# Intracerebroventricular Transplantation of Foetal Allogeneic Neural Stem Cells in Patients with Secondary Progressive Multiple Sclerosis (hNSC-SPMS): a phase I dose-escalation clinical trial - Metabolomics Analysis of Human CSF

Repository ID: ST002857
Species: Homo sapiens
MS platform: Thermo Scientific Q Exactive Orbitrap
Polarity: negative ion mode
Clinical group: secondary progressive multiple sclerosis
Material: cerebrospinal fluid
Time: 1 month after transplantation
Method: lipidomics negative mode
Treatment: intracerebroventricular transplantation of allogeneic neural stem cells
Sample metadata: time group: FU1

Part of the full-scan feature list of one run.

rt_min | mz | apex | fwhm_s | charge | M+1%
2.11 | 178.0867 | 9.8e3 | 3 | - | -
2.12 | 554.3467 | 3.5e4 | 4 | 1 | 32
2.12 | 259.1193 | 2.7e4 | 3 | - | -
2.12 | 417.2864 | 1.3e4 | 7 | - | -
2.12 | 221.0488 | 1.1e4 | 4 | - | -
2.12 | 473.2830 | 2.0e4 | 3 | - | -
2.12 | 232.1090 | 1.6e4 | 9 | - | -
2.12 | 485.0202 | 1.6e4 | 2 | - | -
2.12 | 200.1287 | 1.5e4 | 10 | - | -
2.12 | 146.0713 | 1.4e4 | 7 | - | -
2.12 | 266.1512 | 1.3e4 | 5 | - | -
2.12 | 202.1079 | 1.2e4 | 2 | - | -
2.12 | 281.1510 | 1.2e4 | 5 | - | -
2.12 | 308.1621 | 1.2e4 | 3 | - | -
2.13 | 327.0942 | 2.2e4 | 5 | - | -
2.13 | 194.0929 | 1.9e4 | 11 | - | -
2.13 | 223.1198 | 1.9e4 | 5 | - | -
2.13 | 173.0712 | 1.8e4 | 9 | - | -
2.13 | 327.1917 | 1.6e4 | 6 | - | -
2.13 | 203.0933 | 1.4e4 | 9 | - | -
2.13 | 196.1086 | 1.4e4 | 6 | - | -
2.13 | 229.1443 | 1.2e4 | 4 | - | -
2.13 | 127.0501 | 1.2e4 | 6 | - | -
2.13 | 526.0909 | 9.4e3 | 2 | - | -
2.14 | 225.1604 | 2.0e4 | 40 | - | -
2.14 | 272.1508 | 1.7e4 | 5 | - | -
2.14 | 189.1027 | 1.5e4 | 10 | - | -
2.14 | 284.1699 | 1.4e4 | 7 | - | -
2.14 | 198.0767 | 1.3e4 | 3 | - | -
2.15 | 600.1103 | 2.1e4 | 5 | - | -
2.15 | 573.0907 | 1.7e4 | 2 | - | -
2.15 | 244.1554 | 1.3e4 | 4 | - | -
2.15 | 293.1798 | 6.5e4 | 5 | 1 | 30
2.15 | 530.0498 | 2.4e4 | 4 | - | -
2.16 | 286.1664 | 3.4e4 | 10 | - | -
2.16 | 580.3625 | 2.7e4 | 3 | - | -
2.16 | 424.0741 | 1.3e4 | 7 | - | -
2.16 | 232.9245 | 1.1e4 | 2 | - | -
2.17 | 519.1036 | 1.5e4 | 8 | - | -
2.17 | 301.1446 | 1.2e4 | 8 | - | -
2.17 | 204.0260 | 1.2e4 | 9 | - | -
2.17 | 635.0373 | 7.5e4 | 2 | 1 | 42
2.17 | 503.0307 | 2.3e4 | 8 | - | -
2.17 | 264.1355 | 1.3e4 | 4 | - | -
2.18 | 140.0706 | 1.0e5 | 44 | - | -
2.18 | 331.0528 | 7.6e4 | 5 | - | -
2.18 | 299.2593 | 7.4e4 | 20 | 1 | 20
2.18 | 662.0560 | 6.5e4 | 5 | 1 | 52
2.18 | 439.0685 | 6.2e4 | 2 | - | -
2.18 | 313.0429 | 5.6e4 | 3 | - | -
2.18 | 407.0865 | 5.0e4 | 2 | - | -
2.18 | 441.0659 | 3.3e4 | 2 | - | -
2.18 | 437.2677 | 2.3e4 | 2 | - | -
2.18 | 209.0928 | 2.2e4 | 29 | - | -
2.18 | 132.0555 | 2.1e4 | 3 | - | -
2.18 | 208.0973 | 1.5e4 | 4 | - | -
2.18 | 137.0264 | 1.4e4 | 3 | - | -
2.18 | 245.1507 | 1.2e4 | 4 | - | -
2.18 | 169.0861 | 1.1e4 | 6 | - | -
2.18 | 279.2334 | 1.1e4 | 3 | - | -
2.18 | 199.0972 | 1.0e4 | 3 | - | -
2.19 | 166.9929 | 1.7e4 | 11 | - | -
2.19 | 374.1002 | 1.6e4 | 7 | - | -
2.19 | 185.0925 | 1.5e4 | 9 | - | -
2.19 | 197.1177 | 1.3e4 | 7 | - | -
2.20 | 255.1350 | 3.5e4 | 54 | - | -
2.20 | 525.0410 | 2.2e4 | 9 | - | -
2.21 | 137.0709 | 8.9e4 | 47 | - | -
2.21 | 255.1964 | 4.9e4 | 61 | - | -
2.21 | 221.1292 | 4.9e4 | 23 | - | -
2.21 | 211.1448 | 4.0e4 | 16 | - | -
2.21 | 171.1130 | 3.6e4 | 26 | - | -
2.21 | 177.1025 | 3.3e4 | 108 | - | -
2.22 | 509.1193 | 9.4e4 | 6 | - | -
2.22 | 261.0418 | 7.9e4 | 2 | - | -
2.22 | 161.0446 | 5.3e4 | 60 | - | -
2.22 | 500.0908 | 4.9e4 | 9 | - | -
2.22 | 210.1129 | 4.1e4 | 3 | - | -
2.22 | 226.1444 | 4.0e4 | 45 | - | -
2.22 | 503.0686 | 3.9e4 | 11 | - | -
2.22 | 239.1629 | 3.6e4 | 3 | - | -
2.22 | 389.2906 | 2.8e4 | 6 | - | -
2.22 | 168.0017 | 2.2e4 | 13 | - | -
2.22 | 171.0191 | 1.7e4 | 15 | - | -
2.23 | 463.0958 | 1.0e5 | 2 | 1 | 34
2.23 | 335.5747 | 8.4e4 | 4 | - | -
2.23 | 388.2716 | 7.4e4 | 3 | - | -
2.23 | 223.3808 | 7.2e4 | 4 | - | -
2.23 | 302.0056 | 6.4e4 | 11 | - | -
2.23 | 526.0908 | 6.0e4 | 7 | - | -
2.23 | 378.0038 | 5.9e4 | 8 | - | -
2.23 | 321.0628 | 5.4e4 | 3 | - | -
2.23 | 360.0847 | 5.2e4 | 15 | - | -
2.23 | 284.9744 | 5.0e4 | 13 | - | -
2.23 | 430.6947 | 4.2e4 | 4 | - | -
2.23 | 192.9805 | 2.7e4 | 4 | - | -
2.23 | 151.9873 | 2.5e4 | 4 | - | -
2.23 | 165.1014 | 2.4e4 | 7 | - | -
2.23 | 173.1175 | 2.2e4 | 43 | - | -
2.23 | 149.1984 | 8.8e4 | 5 | - | -
2.23 | 206.9963 | 8.7e4 | 3 | - | -
2.23 | 169.0974 | 6.2e4 | 117 | - | -
2.23 | 500.0729 | 4.8e4 | 6 | - | -
2.23 | 511.0071 | 4.0e4 | 5 | - | -
2.23 | 170.0814 | 3.1e4 | 47 | - | -
2.23 | 126.9037 | 2.8e4 | 11 | - | -
2.23 | 132.9758 | 2.2e4 | 10 | - | -
2.24 | 595.1011 | 9.0e4 | 5 | 1 | 50
2.24 | 498.0939 | 8.9e4 | 4 | - | -
2.24 | 168.1021 | 5.2e4 | 64 | - | -
2.24 | 527.0203 | 4.0e4 | 4 | - | -
2.24 | 202.0291 | 3.3e4 | 21 | - | -
2.25 | 361.0811 | 5.5e4 | 8 | - | -
2.25 | 433.0300 | 5.2e4 | 5 | - | -
2.26 | 146.9649 | 9.3e4 | 8 | - | -
2.26 | 140.0705 | 9.1e4 | 21 | - | -
2.26 | 279.2332 | 6.8e4 | 4 | - | -
2.26 | 180.1021 | 4.1e4 | 69 | - | -
2.26 | 188.1286 | 3.0e4 | 9 | - | -
2.27 | 216.1235 | 2.9e4 | 2 | - | -
2.27 | 144.0654 | 2.5e4 | 4 | - | -
2.27 | 132.0556 | 1.9e4 | 5 | - | -
2.27 | 480.1091 | 4.5e4 | 3 | - | -
2.28 | 223.1230 | 4.4e4 | 5 | - | -
2.28 | 143.1067 | 3.5e4 | 8 | - | -
2.28 | 177.1025 | 3.1e4 | 3 | - | -
2.28 | 158.0812 | 3.0e4 | 2 | - | -
2.28 | 250.1560 | 2.8e4 | 3 | - | -
2.28 | 168.0657 | 2.6e4 | 4 | - | -
2.28 | 200.1731 | 2.4e4 | 3 | - | -
2.28 | 201.0613 | 2.4e4 | 4 | - | -
2.28 | 270.1463 | 2.2e4 | 4 | - | -
2.28 | 206.0927 | 2.1e4 | 3 | - | -
2.28 | 142.0863 | 2.0e4 | 3 | - | -
2.28 | 126.0548 | 1.5e4 | 5 | - | -
2.29 | 230.1396 | 1.1e5 | 19 | - | -
2.29 | 185.1541 | 8.3e4 | 99 | - | -
2.29 | 284.9917 | 3.5e4 | 8 | - | -
2.29 | 175.0868 | 3.0e4 | 3 | - | -
2.29 | 214.1890 | 2.8e4 | 3 | - | -
2.29 | 174.1128 | 1.8e4 | 3 | - | -
2.29 | 179.9061 | 1.4e4 | 2 | - | -
2.29 | 391.0198 | 8.8e4 | 4 | 1 | 31
2.29 | 269.1510 | 7.8e4 | 14 | - | -
2.29 | 248.1404 | 4.4e4 | 9 | - | -
2.29 | 225.1854 | 3.6e4 | 9 | - | -
2.29 | 197.0927 | 3.1e4 | 5 | - | -
2.29 | 286.1664 | 2.9e4 | 9 | - | -
2.29 | 164.0707 | 2.0e4 | 4 | - | -
2.30 | 154.0863 | 7.6e4 | 76 | - | -
2.30 | 450.0617 | 7.1e4 | 5 | - | -
2.30 | 299.0512 | 4.0e4 | 6 | - | -
2.30 | 519.1033 | 3.1e4 | 3 | - | -
2.30 | 298.2469 | 2.1e4 | 4 | - | -
2.30 | 169.0161 | 1.9e4 | 3 | - | -
2.31 | 469.0874 | 7.9e4 | 5 | - | -
2.31 | 179.0193 | 6.0e4 | 7 | - | -
2.31 | 164.8205 | 5.3e4 | 8 | - | -
2.31 | 135.0470 | 5.3e4 | 7 | - | -
2.31 | 133.9847 | 5.2e4 | 5 | - | -
2.31 | 179.0557 | 4.0e4 | 2 | - | -
2.31 | 213.0253 | 3.4e4 | 6 | - | -
2.31 | 434.1033 | 3.1e4 | 3 | - | -
2.31 | 377.0215 | 2.2e4 | 4 | - | -
2.31 | 152.9846 | 1.9e4 | 6 | - | -
2.31 | 152.9671 | 1.1e5 | 4 | - | -
2.31 | 225.0615 | 8.8e4 | 6 | - | -
2.31 | 193.0350 | 8.6e4 | 6 | - | -
2.31 | 358.9936 | 7.7e4 | 18 | - | -
2.31 | 247.0439 | 7.7e4 | 3 | - | -
2.31 | 165.2639 | 6.6e4 | 3 | - | -
2.31 | 153.0021 | 5.9e4 | 5 | - | -
2.31 | 432.3051 | 5.7e4 | 8 | - | -
2.31 | 147.0292 | 5.4e4 | 5 | - | -
2.31 | 195.0145 | 5.3e4 | 5 | - | -
2.31 | 168.0188 | 3.7e4 | 3 | - | -
2.31 | 224.1403 | 3.5e4 | 8 | - | -
2.31 | 424.0744 | 3.4e4 | 6 | - | -
2.31 | 210.1129 | 3.1e4 | 8 | - | -
2.31 | 153.0094 | 3.1e4 | 2 | - | -
2.31 | 455.0710 | 2.7e4 | 7 | - | -
2.31 | 169.0861 | 2.0e4 | 5 | - | -
2.31 | 192.0769 | 1.8e4 | 4 | - | -
2.31 | 154.0974 | 1.7e4 | 5 | - | -
2.31 | 156.0658 | 1.6e4 | 3 | - | -
2.32 | 169.0336 | 7.5e4 | 3 | - | -
2.32 | 170.1178 | 6.6e4 | 62 | - | -
2.32 | 247.0312 | 5.0e4 | 4 | - | -
2.32 | 151.9873 | 4.7e4 | 3 | - | -
2.32 | 470.0881 | 4.5e4 | 6 | - | -
2.32 | 214.1445 | 2.9e4 | 9 | - | -
2.33 | 211.0459 | 7.0e4 | 11 | - | -
2.33 | 303.0028 | 4.3e4 | 10 | - | -
2.33 | 224.1286 | 3.3e4 | 5 | - | -
2.33 | 191.0820 | 2.9e4 | 6 | - | -
2.33 | 158.0812 | 2.8e4 | 3 | - | -
2.33 | 267.2331 | 2.6e4 | 6 | - | -
2.34 | 493.1242 | 7.4e4 | 5 | - | -
2.34 | 207.0872 | 6.2e4 | 8 | - | -
2.34 | 302.0229 | 5.1e4 | 7 | - | -
2.34 | 282.9861 | 3.6e4 | 6 | - | -
2.34 | 239.2011 | 3.0e4 | 8 | - | -
2.34 | 489.1100 | 2.8e4 | 4 | - | -
2.34 | 192.1020 | 2.3e4 | 6 | - | -
2.34 | 187.0871 | 1.5e4 | 5 | - | -
2.35 | 345.0320 | 1.0e5 | 6 | - | -
2.35 | 437.0253 | 1.0e5 | 4 | - | -
2.35 | 208.9757 | 9.7e4 | 11 | - | -
2.35 | 274.9718 | 9.7e4 | 3 | - | -
2.35 | 287.0446 | 7.6e4 | 5 | - | -
2.35 | 244.9974 | 7.4e4 | 5 | - | -
2.35 | 359.0476 | 6.9e4 | 5 | - | -
2.35 | 731.0659 | 6.9e4 | 4 | 1 | 67
2.35 | 284.9919 | 6.8e4 | 3 | - | -
2.35 | 578.0679 | 6.1e4 | 4 | - | -
2.35 | 471.0660 | 6.1e4 | 6 | - | -
2.35 | 473.1091 | 5.6e4 | 5 | - | -
2.35 | 823.1162 | 5.4e4 | 4 | - | -
2.35 | 477.2492 | 5.2e4 | 28 | - | -
2.35 | 453.0919 | 4.5e4 | 7 | - | -
2.35 | 525.0791 | 4.0e4 | 4 | - | -
2.35 | 179.0817 | 3.5e4 | 11 | - | -
2.35 | 136.9720 | 3.0e4 | 3 | - | -
2.35 | 699.0759 | 3.0e4 | 3 | - | -
2.35 | 155.0815 | 3.0e4 | 8 | - | -
2.37 | 148.8175 | 1.0e5 | 5 | - | -
2.37 | 388.2831 | 6.0e4 | 7 | - | -
2.37 | 507.1392 | 5.9e4 | 5 | - | -
2.37 | 154.9462 | 4.3e4 | 6 | - | -
2.37 | 465.0929 | 3.9e4 | 15 | - | -
2.37 | 266.9625 | 3.9e4 | 6 | - | -
2.37 | 434.3203 | 3.5e4 | 13 | - | -
2.37 | 467.2869 | 2.6e4 | 5 | - | -
2.37 | 270.1855 | 2.5e4 | 3 | - | -
2.38 | 323.2204 | 6.0e4 | 6 | - | -
2.38 | 655.0681 | 5.3e4 | 5 | - | -
2.39 | 655.4212 | 6.7e4 | 6 | - | -
2.39 | 371.1205 | 5.5e4 | 10 | - | -
2.39 | 216.1238 | 1.9e4 | 4 | - | -
2.41 | 681.2958 | 7.8e4 | 4 | - | -
2.41 | 157.0609 | 2.6e4 | 14 | - | -
2.41 | 598.0811 | 7.6e4 | 8 | - | -
2.41 | 194.9049 | 4.4e4 | 7 | - | -
2.43 | 171.1382 | 9.0e4 | 109 | - | -
2.43 | 238.6767 | 8.4e4 | 6 | - | -
2.43 | 316.0576 | 7.6e4 | 4 | - | -
2.43 | 285.0650 | 7.4e4 | 8 | - | -
2.43 | 451.0238 | 5.5e4 | 7 | - | -
2.43 | 157.0973 | 5.3e4 | 128 | - | -
2.43 | 192.9803 | 4.1e4 | 4 | - | -
2.43 | 215.0093 | 4.1e4 | 19 | - | -
2.43 | 168.0658 | 3.4e4 | 4 | - | -
2.43 | 125.0706 | 1.7e4 | 5 | - | -
2.44 | 301.0410 | 1.1e5 | 4 | - | -
2.44 | 598.1306 | 1.1e5 | 6 | - | -
2.44 | 243.0601 | 8.5e4 | 13 | - | -
2.44 | 375.2752 | 7.4e4 | 4 | - | -
2.44 | 305.1977 | 7.2e4 | 15 | - | -
2.44 | 261.0420 | 6.8e4 | 8 | - | -
2.44 | 179.9063 | 5.8e4 | 5 | - | -
2.44 | 659.0270 | 5.5e4 | 8 | - | -
2.44 | 377.0386 | 5.3e4 | 3 | - | -
2.44 | 159.9747 | 5.1e4 | 13 | - | -
2.44 | 506.0520 | 5.1e4 | 14 | - | -
2.44 | 212.1288 | 4.5e4 | 18 | - | -
2.44 | 127.0000 | 2.1e4 | 7 | - | -
2.45 | 683.0926 | 9.5e4 | 3 | - | -
2.45 | 418.9589 | 8.5e4 | 11 | - | -
2.45 | 223.1446 | 6.7e4 | 9 | - | -
2.45 | 236.9918 | 5.9e4 | 11 | - | -
2.45 | 242.2207 | 5.1e4 | 26 | - | -
2.46 | 391.0198 | 8.6e4 | 6 | - | -
2.46 | 759.0433 | 7.2e4 | 5 | - | -
2.46 | 157.0860 | 6.0e4 | 16 | - | -
2.46 | 434.0121 | 5.4e4 | 14 | - | -
2.46 | 600.1097 | 5.0e4 | 4 | - | -
2.46 | 323.0473 | 5.0e4 | 8 | - | -
2.46 | 508.0306 | 4.9e4 | 16 | - | -
2.46 | 193.0977 | 4.4e4 | 12 | - | -
2.46 | 573.0902 | 4.7e4 | 4 | - | -
2.46 | 143.1066 | 4.0e4 | 7 | - | -
2.47 | 575.1070 | 7.2e4 | 5 | - | -
2.48 | 239.1631 | 6.0e4 | 7 | - | -
2.48 | 283.9945 | 5.5e4 | 8 | - | -
2.48 | 211.1088 | 4.9e4 | 4 | - | -
2.48 | 198.1129 | 4.7e4 | 4 | - | -
2.48 | 282.2518 | 4.7e4 | 7 | - | -
2.48 | 141.0658 | 2.8e4 | 4 | - | -
2.48 | 154.0972 | 2.5e4 | 2 | - | -
2.48 | 554.3462 | 7.9e4 | 9 | - | -
2.48 | 228.1598 | 6.2e4 | 6 | - | -
2.48 | 333.1383 | 5.5e4 | 3 | - | -
2.48 | 270.2523 | 5.4e4 | 4 | - | -
2.48 | 327.0941 | 5.1e4 | 4 | - | -
2.49 | 463.0957 | 1.1e5 | 7 | - | -
2.49 | 505.0518 | 1.1e5 | 14 | - | -
2.49 | 321.0626 | 7.1e4 | 12 | - | -
2.49 | 143.0451 | 6.9e4 | 2 | - | -
2.49 | 527.0203 | 6.3e4 | 13 | - | -
2.49 | 212.1287 | 5.7e4 | 3 | - | -
2.49 | 192.9805 | 4.4e4 | 5 | - | -
2.50 | 259.1188 | 5.8e4 | 4 | - | -
2.50 | 467.2866 | 4.9e4 | 5 | - | -
2.50 | 509.0821 | 4.7e4 | 5 | - | -
2.51 | 526.0907 | 6.4e4 | 7 | - | -
2.51 | 613.0758 | 1.1e5 | 4 | 1 | 48
2.52 | 407.0852 | 9.0e4 | 2 | - | -
2.55 | 849.2196 | 1.1e5 | 9 | - | -
2.55 | 149.1986 | 9.9e4 | 5 | - | -
2.55 | 209.1288 | 6.9e4 | 16 | - | -
2.57 | 223.6758 | 1.1e5 | 4 | - | -
2.57 | 416.9812 | 6.8e4 | 12 | - | -
2.57 | 156.9798 | 4.1e4 | 6 | - | -
2.59 | 271.0130 | 1.0e5 | 13 | - | -
2.59 | 447.1188 | 9.2e4 | 13 | - | -
2.59 | 430.6941 | 5.8e4 | 12 | - | -
2.59 | 450.0611 | 1.0e5 | 12 | - | -
2.59 | 243.0356 | 9.9e4 | 17 | - | -
2.59 | 338.9915 | 8.0e4 | 6 | - | -
2.60 | 365.2671 | 9.8e4 | 7 | - | -
2.60 | 167.0438 | 8.5e4 | 10 | - | -
2.60 | 302.0058 | 8.3e4 | 14 | - | -
2.60 | 226.0363 | 8.3e4 | 9 | - | -
2.60 | 208.9758 | 7.3e4 | 5 | - | -
2.60 | 149.0709 | 3.8e4 | 8 | - | -
2.63 | 230.1397 | 9.8e4 | 6 | - | -
2.64 | 433.1034 | 6.3e4 | 6 | - | -
2.64 | 137.0264 | 5.0e4 | 3 | - | -
2.65 | 279.2334 | 8.0e4 | 8 | - | -
2.65 | 477.2491 | 7.7e4 | 6 | - | -
2.65 | 269.1511 | 6.5e4 | 6 | - | -
2.66 | 226.9869 | 7.3e4 | 3 | - | -
2.66 | 178.0977 | 5.5e4 | 7 | - | -
2.67 | 282.2515 | 4.6e4 | 5 | - | -
2.68 | 333.1383 | 7.3e4 | 8 | - | -
2.68 | 433.1210 | 6.9e4 | 5 | - | -
2.69 | 397.3325 | 9.4e4 | 4 | - | -
2.69 | 583.0271 | 7.3e4 | 6 | - | -
2.69 | 615.0743 | 5.4e4 | 7 | - | -
2.73 | 359.0112 | 1.1e5 | 18 | - | -
2.73 | 305.9640 | 1.1e5 | 6 | - | -
2.73 | 306.9610 | 6.8e4 | 3 | - | -
2.73 | 159.9746 | 6.0e4 | 17 | - | -
2.74 | 170.1177 | 6.3e4 | 11 | - | -
2.74 | 141.0654 | 3.9e4 | 6 | - | -
2.75 | 242.0385 | 9.6e4 | 8 | - | -
2.75 | 803.1074 | 9.5e4 | 7 | - | -
2.75 | 264.9832 | 8.6e4 | 8 | - | -
2.75 | 159.9492 | 6.8e4 | 11 | - | -
2.75 | 223.6761 | 6.0e4 | 6 | - | -
2.75 | 157.0860 | 5.6e4 | 11 | - | -
2.77 | 831.0839 | 9.3e4 | 3 | - | -
2.77 | 390.3129 | 8.7e4 | 10 | - | -
2.77 | 338.9923 | 8.6e4 | 7 | - | -
2.77 | 213.1492 | 7.3e4 | 24 | - | -
2.77 | 734.0660 | 7.3e4 | 7 | - | -
2.78 | 584.0486 | 8.9e4 | 6 | - | -
2.78 | 230.1397 | 8.7e4 | 8 | - | -
2.78 | 228.1600 | 7.8e4 | 14 | - | -
2.78 | 375.2749 | 7.1e4 | 9 | - | -
2.78 | 212.1289 | 4.4e4 | 6 | - | -
2.79 | 530.1372 | 8.9e4 | 7 | - | -
2.79 | 148.0756 | 8.1e4 | 8 | - | -
2.80 | 168.0400 | 6.5e4 | 7 | - | -
2.80 | 168.1020 | 4.9e4 | 8 | - | -
2.80 | 151.0502 | 3.8e4 | 6 | - | -
2.83 | 655.1228 | 6.7e4 | 5 | - | -
2.86 | 137.0263 | 3.9e4 | 10 | - | -
2.87 | 433.0286 | 8.7e4 | 27 | - | -
2.87 | 171.1017 | 6.7e4 | 6 | - | -
2.89 | 355.0331 | 9.7e4 | 10 | - | -
2.89 | 208.9757 | 7.5e4 | 8 | - | -
2.90 | 193.0352 | 4.7e4 | 5 | - | -
2.92 | 167.0192 | 1.1e5 | 14 | - | -
2.92 | 179.9062 | 1.0e5 | 23 | - | -
2.92 | 316.0578 | 9.0e4 | 16 | - | -
2.94 | 551.1474 | 1.1e5 | 3 | - | -
2.94 | 168.0401 | 9.0e4 | 7 | - | -
2.94 | 164.0820 | 7.2e4 | 5 | - | -
2.94 | 1117.2134 | 5.9e4 | 4 | 1 | 105
2.95 | 669.1751 | 7.5e4 | 4 | - | -
2.95 | 149.1985 | 6.7e4 | 3 | - | -
2.95 | 164.8175 | 6.3e4 | 5 | - | -
2.95 | 178.0979 | 5.7e4 | 45 | - | -
2.95 | 211.1083 | 5.7e4 | 4 | - | -
2.95 | 179.0818 | 2.9e4 | 5 | - | -
2.96 | 822.1671 | 9.5e4 | 5 | - | -
2.97 | 534.1571 | 8.7e4 | 3 | - | -
2.97 | 613.0759 | 7.1e4 | 3 | - | -
2.97 | 656.0676 | 6.7e4 | 10 | - | -
2.97 | 179.0557 | 5.4e4 | 5 | - | -
2.98 | 223.1449 | 6.6e4 | 46 | - | -
2.98 | 351.2517 | 1.0e5 | 7 | - | -
2.98 | 201.9382 | 4.3e4 | 3 | - | -
2.99 | 565.0174 | 5.9e4 | 8 | - | -
2.99 | 450.0788 | 4.8e4 | 7 | - | -
2.99 | 688.1141 | 4.7e4 | 12 | - | -
3.00 | 571.1117 | 8.3e4 | 8 | 1 | 56
3.01 | 655.0669 | 8.6e4 | 32 | - | -
3.01 | 479.0725 | 6.3e4 | 8 | - | -
